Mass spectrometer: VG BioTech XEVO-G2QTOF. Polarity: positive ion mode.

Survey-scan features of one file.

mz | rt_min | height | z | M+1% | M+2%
449.326 | 5.74 | 1.5e2 | - | - | -
545.218 | 5.74 | 1.3e2 | - | - | -
493.181 | 5.74 | 3.1e2 | 1 | 32 | -
609.174 | 5.74 | 2.5e2 | - | - | -
188.957 | 5.74 | 2.2e2 | - | - | -
493.200 | 5.74 | 2.0e2 | - | - | -
595.195 | 5.74 | 2.0e2 | - | - | -
153.126 | 5.74 | 1.9e2 | - | - | -
199.990 | 5.75 | 1.5e2 | - | - | -
621.174 | 5.75 | 1.4e2 | - | - | -
606.244 | 5.75 | 4.0e2 | - | - | -
139.989 | 5.75 | 2.1e2 | - | - | -
183.141 | 5.75 | 1.7e2 | - | - | -
239.167 | 5.75 | 1.5e2 | - | - | -
433.166 | 5.75 | 1.4e2 | - | - | -
157.123 | 5.76 | 3.0e2 | - | - | -
504.224 | 5.76 | 2.2e2 | - | - | -
186.955 | 5.77 | 3.4e2 | - | - | -
130.007 | 5.77 | 2.0e2 | - | - | -
183.134 | 5.77 | 1.4e2 | - | - | -
606.223 | 5.77 | 1.4e2 | - | - | -
550.223 | 5.78 | 3.2e2 | 1 | 29 | -
171.991 | 5.78 | 2.1e2 | - | - | -
690.229 | 5.78 | 1.6e2 | - | - | -
111.521 | 5.79 | 1.4e2 | - | - | -
139.986 | 5.79 | 1.4e2 | - | - | -
541.216 | 5.79 | 1.4e2 | - | - | -
128.953 | 5.80 | 3.6e2 | - | - | -
153.131 | 5.80 | 2.0e2 | - | - | -
231.159 | 5.80 | 1.9e2 | - | - | -
615.230 | 5.80 | 1.7e2 | - | - | -
453.225 | 5.80 | 1.4e2 | - | - | -
432.231 | 5.80 | 3.7e2 | - | - | -
614.235 | 5.80 | 3.2e2 | - | - | -
635.168 | 5.80 | 1.8e2 | - | - | -
517.238 | 5.80 | 1.2e2 | - | - | -
171.144 | 5.81 | 1.2e2 | - | - | -
431.241 | 5.81 | 2.2e2 | - | - | -
111.524 | 5.81 | 1.4e2 | - | - | -
599.224 | 5.82 | 3.8e2 | - | - | -
